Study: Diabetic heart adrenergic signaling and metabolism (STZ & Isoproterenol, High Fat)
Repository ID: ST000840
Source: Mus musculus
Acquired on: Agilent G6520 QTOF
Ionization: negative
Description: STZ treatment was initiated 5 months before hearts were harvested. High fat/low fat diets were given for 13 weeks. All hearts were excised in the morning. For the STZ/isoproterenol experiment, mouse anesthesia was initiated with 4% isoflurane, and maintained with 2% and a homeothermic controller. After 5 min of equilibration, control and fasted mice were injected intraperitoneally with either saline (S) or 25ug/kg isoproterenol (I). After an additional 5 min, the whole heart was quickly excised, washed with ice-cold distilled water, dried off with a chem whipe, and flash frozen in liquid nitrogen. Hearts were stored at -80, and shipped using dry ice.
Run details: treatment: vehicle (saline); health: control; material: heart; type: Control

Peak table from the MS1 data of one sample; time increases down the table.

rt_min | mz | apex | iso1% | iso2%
31.49 | 682.549 | 9.0e2 | - | -
31.50 | 890.539 | 1.7e3 | - | -
31.52 | 872.556 | 3.9e3 | - | -
31.53 | 781.467 | 1.1e3 | - | -
31.53 | 256.222 | 9.5e2 | - | -
31.57 | 711.911 | 8.1e2 | - | -
31.58 | 897.571 | 2.3e3 | 42 | -
31.58 | 842.540 | 8.0e2 | - | -
31.58 | 782.476 | 7.8e2 | - | -
31.60 | 873.557 | 1.6e3 | 37 | -
31.60 | 684.571 | 1.0e3 | - | -
31.63 | 779.515 | 9.7e2 | - | -
31.63 | 758.503 | 8.9e2 | - | -
31.65 | 257.908 | 9.2e2 | - | -
31.68 | 911.529 | 1.5e3 | - | -
31.68 | 995.972 | 8.8e2 | - | -
31.70 | 781.472 | 1.0e3 | - | -
31.70 | 787.499 | 9.7e2 | - | -
31.72 | 247.033 | 1.1e3 | - | -
31.73 | 819.534 | 1.1e3 | - | -
31.73 | 825.564 | 8.0e2 | - | -
31.77 | 838.521 | 1.6e3 | - | -
31.77 | 248.961 | 9.8e2 | - | -
31.77 | 912.534 | 8.4e2 | - | -
31.77 | 336.880 | 7.9e2 | - | -
31.78 | 233.030 | 9.7e2 | - | -
31.80 | 751.507 | 1.2e3 | - | -
31.80 | 753.486 | 9.8e2 | - | -
31.83 | 823.533 | 2.0e3 | - | -
31.83 | 890.533 | 1.7e3 | - | -
31.83 | 285.084 | 9.3e2 | - | -
31.83 | 878.553 | 9.2e2 | - | -
31.83 | 345.071 | 8.9e2 | - | -
31.83 | 177.030 | 8.3e2 | - | -
31.85 | 422.211 | 8.6e2 | - | -
31.85 | 282.236 | 8.0e2 | - | -
31.87 | 849.538 | 1.6e3 | 49 | -
31.88 | 770.536 | 1.5e3 | - | -
31.88 | 824.533 | 1.0e3 | - | -
31.90 | 755.490 | 7.8e2 | - | -
